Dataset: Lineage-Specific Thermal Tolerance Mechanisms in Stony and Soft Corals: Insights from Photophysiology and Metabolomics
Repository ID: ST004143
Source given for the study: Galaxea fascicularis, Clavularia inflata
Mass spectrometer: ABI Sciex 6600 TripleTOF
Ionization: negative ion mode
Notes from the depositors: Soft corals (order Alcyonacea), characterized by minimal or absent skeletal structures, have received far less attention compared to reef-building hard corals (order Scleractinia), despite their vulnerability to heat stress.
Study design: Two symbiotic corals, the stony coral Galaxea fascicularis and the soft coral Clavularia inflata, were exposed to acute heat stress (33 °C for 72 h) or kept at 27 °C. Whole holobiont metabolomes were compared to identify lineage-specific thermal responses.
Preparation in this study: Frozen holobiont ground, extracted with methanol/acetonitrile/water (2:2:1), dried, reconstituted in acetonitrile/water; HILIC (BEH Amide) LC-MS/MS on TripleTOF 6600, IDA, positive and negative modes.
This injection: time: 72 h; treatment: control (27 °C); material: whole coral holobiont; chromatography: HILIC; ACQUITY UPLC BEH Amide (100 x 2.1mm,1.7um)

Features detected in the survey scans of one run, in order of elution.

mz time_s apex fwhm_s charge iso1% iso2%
182.049 98 1.6e6 5 - - -
574.288 98 1.4e6 6 - - -
830.583 98 1.2e6 9 1 53 -
475.295 98 9.0e5 13 - - -
115.030 98 8.9e5 21 - - -
331.106 98 8.6e5 22 - - -
139.051 98 7.4e5 9 - - -
379.115 98 6.6e5 7 - - -
854.628 98 3.6e6 21 1 56 -
367.249 98 2.7e6 8 - - -
643.418 98 1.2e6 6 - - -
671.449 98 1.0e6 3 - - -
352.104 98 9.5e5 11 - - -
573.330 98 8.9e5 11 - - -
239.068 98 7.0e5 7 - - -
576.439 98 6.7e5 9 - - -
152.035 98 6.2e5 4 - - -
305.176 99 6.6e6 18 - - -
173.036 99 1.1e6 24 - - -
712.537 99 8.6e5 23 - - -
588.448 99 7.6e5 7 - - -
121.052 99 7.0e5 9 - - -
126.056 99 6.8e5 17 - - -
132.020 99 6.1e5 14 - - -
448.284 99 5.7e5 6 - - -
251.202 100 1.5e6 6 - - -
621.397 100 1.3e6 7 - - -
261.186 100 9.2e5 15 - - -
610.394 100 7.7e5 4 - - -
129.989 100 7.2e5 13 - - -
234.078 100 6.6e5 8 - - -
558.401 100 8.5e6 7 1 32 -
608.389 100 3.0e6 11 - - -
541.269 100 1.9e6 12 - - -
149.036 100 1.4e6 13 - - -
322.923 100 1.2e6 20 - - -
446.268 100 1.2e6 9 - - -
283.264 100 1.1e6 24 - - -
118.918 100 9.4e5 23 - - -
181.087 100 8.6e5 12 - - -
83.001 100 8.4e5 30 - - -
570.401 100 8.1e5 6 - - -
616.306 100 8.0e5 3 - - -
191.046 100 7.2e5 10 - - -
81.035 100 7.1e5 18 - - -
164.047 100 6.1e5 6 - - -
912.543 100 5.7e5 8 - - -
171.103 101 9.7e6 7 1 9 -
365.270 101 6.6e6 7 1 28 -
676.428 101 4.5e6 5 1 37 -
347.259 101 1.9e6 6 - - -
594.378 101 1.1e6 7 - - -
251.067 101 1.0e6 34 - - -
333.058 101 9.1e5 9 - - -
98.033 101 7.3e5 21 - - -
223.995 101 6.8e5 5 - - -
462.299 102 5.5e6 37 - - -
227.202 102 1.3e6 7 - - -
166.015 102 8.3e5 22 - - -
207.042 102 6.3e5 18 - - -
662.412 102 4.6e6 6 1 39 -
249.186 102 1.1e6 7 - - -
242.031 102 6.7e5 8 - - -
172.063 103 9.2e5 42 - - -
172.026 103 6.9e5 13 - - -
126.031 103 6.2e5 10 - - -
210.027 103 5.8e5 7 - - -
607.382 104 7.8e6 8 - - -
580.363 104 6.4e6 9 1 34 29
117.021 104 4.0e6 55 - - -
224.068 104 6.2e5 13 - - -
120.009 104 3.7e6 3 - - -
1033.536 104 2.0e6 13 1 65 -
1031.522 104 1.6e6 13 1 48 -
97.004 104 1.0e6 44 - - -
72.045 104 1.0e6 5 - - -
223.036 104 8.4e5 10 - - -
208.037 104 8.4e5 10 - - -
266.034 104 6.7e5 11 - - -
214.036 104 6.1e5 7 - - -
1059.552 105 2.1e6 15 1 57 -
157.012 105 1.1e6 9 - - -
831.571 105 7.1e5 9 - - -
667.334 105 6.9e5 4 - - -
196.011 106 7.5e6 13 - - -
737.544 106 1.9e6 15 - - -
1057.538 106 1.6e6 14 1 66 -
206.022 106 9.6e5 43 - - -
652.418 106 8.5e5 11 - - -
177.989 106 5.8e5 11 - - -
274.057 106 1.0e7 11 1 12 -
884.602 106 3.7e6 15 1 53 -
794.608 106 3.0e6 15 1 56 -
290.052 106 2.6e6 15 - - -
530.370 106 2.2e6 9 1 37 -
634.381 106 2.2e6 6 1 35 -
779.583 106 1.8e6 16 - - -
552.331 106 9.0e5 6 - - -
721.518 106 8.2e5 11 - - -
176.010 106 7.6e5 17 - - -
